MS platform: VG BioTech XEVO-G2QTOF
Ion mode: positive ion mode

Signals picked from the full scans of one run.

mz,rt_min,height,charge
89.505,6.46,1.6e2,-
223.173,6.46,1.4e2,-
393.317,6.46,1.3e2,-
156.991,6.46,1.2e2,-
169.092,6.46,1.4e2,-
112.520,6.46,1.2e2,-
169.084,6.47,3.4e2,-
209.154,6.47,1.4e2,-
197.152,6.47,1.3e2,-
439.290,6.47,1.8e2,-
188.959,6.47,1.6e2,-
102.033,6.48,1.8e2,-
90.506,6.50,3.4e2,-
295.228,6.50,3.0e2,-
439.280,6.50,1.8e2,-
517.215,6.50,1.4e2,-
130.965,6.51,2.0e2,-
279.092,6.51,1.3e2,-
527.248,6.51,1.4e2,-
135.114,6.51,1.4e2,-
141.981,6.51,1.3e2,-
455.274,6.51,3.6e2,1
436.251,6.51,2.0e2,-
186.985,6.51,1.6e2,-
472.275,6.51,1.3e2,-
147.932,6.52,1.9e2,-
246.144,6.52,1.3e2,-
163.036,6.52,1.2e2,-
267.173,6.52,3.4e2,-
437.269,6.52,2.2e2,-
419.259,6.52,1.4e2,-
553.250,6.53,2.8e2,-
295.224,6.53,1.6e2,-
425.304,6.53,1.3e2,-
185.155,6.53,1.2e2,-
535.245,6.53,2.7e2,-
130.967,6.53,2.5e2,-
128.950,6.53,2.4e2,-
154.991,6.53,1.2e2,-
283.173,6.54,3.9e2,-
454.270,6.54,2.2e2,-
125.096,6.54,2.1e2,-
311.201,6.54,2.0e2,-
139.110,6.54,1.3e2,-
471.284,6.55,2.9e2,-
149.930,6.55,1.3e2,-
112.522,6.55,1.3e2,-
223.164,6.55,1.5e2,-
283.168,6.56,3.8e2,-
488.300,6.56,3.5e2,1
184.985,6.56,2.7e2,-
293.187,6.56,1.8e2,-
516.339,6.56,2.2e2,1
139.990,6.56,2.2e2,-
535.233,6.56,1.9e2,-
509.226,6.56,1.6e2,-
209.153,6.56,1.5e2,-
128.955,6.56,1.4e2,-
516.322,6.56,2.1e2,-
455.278,6.56,1.4e2,-
130.049,6.57,1.8e2,-
253.182,6.58,1.3e2,-
223.987,6.58,1.9e2,-
195.992,6.58,1.8e2,-
188.959,6.58,1.5e2,-
154.989,6.58,1.3e2,-
111.521,6.59,2.6e2,-
186.983,6.59,1.9e2,-
148.059,6.59,1.6e2,-
169.976,6.59,3.2e2,-
90.506,6.59,3.0e2,-
171.141,6.59,2.4e2,-
185.150,6.60,1.2e2,-
365.148,6.60,2.3e2,-
130.052,6.60,1.4e2,-
293.213,6.60,1.8e2,-
158.004,6.60,1.7e2,-
154.992,6.61,1.6e2,-
223.171,6.61,1.7e2,-
112.520,6.62,1.7e2,-
295.228,6.62,1.8e2,-
171.135,6.62,1.4e2,-
156.966,6.62,1.2e2,-
293.205,6.62,2.2e2,-
365.144,6.62,2.0e2,1
111.519,6.62,1.9e2,-
186.981,6.62,1.7e2,-
224.167,6.63,1.5e2,-
439.286,6.63,1.3e2,-
142.122,6.63,1.3e2,-
171.101,6.63,2.1e2,-
471.271,6.63,1.5e2,-
149.929,6.63,1.3e2,-
171.993,6.63,1.3e2,-
156.992,6.64,1.6e2,-
469.256,6.64,1.2e2,-
453.278,6.64,1.5e2,-
110.019,6.65,3.2e2,-
169.088,6.65,2.3e2,-
569.244,6.65,1.8e2,-
534.229,6.65,1.2e2,-
211.168,6.65,1.2e2,-
533.218,6.68,3.3e2,-
293.215,6.68,2.0e2,-
435.249,6.68,1.7e2,-
186.957,6.68,1.6e2,-
295.226,6.68,1.3e2,-
130.007,6.68,1.3e2,-
171.140,6.68,1.2e2,-
190.955,6.68,2.0e2,-
130.049,6.68,1.8e2,-
188.958,6.68,1.4e2,-
90.503,6.68,2.3e2,-
139.987,6.68,2.3e2,-
128.951,6.68,2.0e2,-
381.131,6.68,1.3e2,-
197.157,6.68,1.3e2,-
140.994,6.69,1.3e2,-
90.506,6.69,2.8e2,-
533.207,6.69,2.6e2,-
158.001,6.69,1.5e2,-
183.139,6.69,1.4e2,-
209.151,6.69,1.2e2,-
453.258,6.69,1.5e2,-
504.299,6.70,2.0e2,-
111.523,6.70,2.0e2,-
788.320,6.70,2.5e2,-
131.533,6.70,1.9e2,-
787.304,6.70,1.2e2,-
169.084,6.71,3.9e2,1
441.312,6.71,2.1e2,-
487.269,6.71,2.1e2,-
533.231,6.71,1.5e2,-
405.279,6.71,4.0e2,-
441.293,6.72,3.5e2,-
767.412,6.72,2.1e2,-
223.989,6.72,1.9e2,-
186.980,6.72,1.3e2,-
405.272,6.73,2.8e2,-
788.343,6.73,2.6e2,-
171.151,6.73,1.4e2,-
690.337,6.74,2.0e2,-
111.519,6.74,2.1e2,-
766.381,6.74,1.5e2,-
130.969,6.75,1.4e2,-
148.060,6.75,1.3e2,-
517.220,6.76,2.3e2,-
139.992,6.76,1.6e2,-
90.510,6.76,1.3e2,-
169.972,6.77,1.3e2,-
190.961,6.77,1.7e2,-
113.015,6.77,1.4e2,-
197.149,6.77,1.2e2,-
147.931,6.78,2.4e2,-
153.130,6.78,1.2e2,-
199.168,6.78,1.3e2,-
564.356,6.78,2.4e2,1
153.126,6.78,2.1e2,-
451.250,6.78,1.9e2,-
211.167,6.78,1.8e2,-
171.992,6.78,1.4e2,-
241.172,6.78,1.3e2,-
199.987,6.78,1.3e2,-
169.087,6.79,2.8e2,-
431.225,6.79,1.4e2,-
190.955,6.79,1.4e2,-
149.930,6.79,1.8e2,-
315.201,6.79,1.3e2,-
130.966,6.79,3.0e2,-
163.037,6.79,2.4e2,-
156.988,6.79,1.8e2,-
186.956,6.79,1.7e2,-
135.116,6.79,1.4e2,-
485.246,6.80,1.4e2,-
99.078,6.80,1.2e2,-
452.244,6.80,1.2e2,-
184.985,6.80,3.1e2,-
451.260,6.80,1.4e2,-
90.507,6.80,1.3e2,-
293.199,6.80,1.3e2,-
188.955,6.81,1.6e2,-
155.107,6.81,1.2e2,-
156.992,6.81,1.8e2,-
141.981,6.81,1.7e2,-
110.022,6.81,1.6e2,-
197.153,6.81,1.3e2,-
130.970,6.81,1.7e2,-
154.988,6.81,1.5e2,-
224.163,6.81,1.2e2,-
267.170,6.82,3.1e2,-
90.504,6.82,2.4e2,-
167.142,6.82,1.3e2,-
269.191,6.82,3.9e2,-
171.146,6.82,1.6e2,-
349.174,6.82,1.4e2,-
454.262,6.82,3.2e2,-
455.277,6.82,3.0e2,-
488.300,6.82,2.2e2,-
295.225,6.82,1.5e2,-
130.052,6.82,1.4e2,-
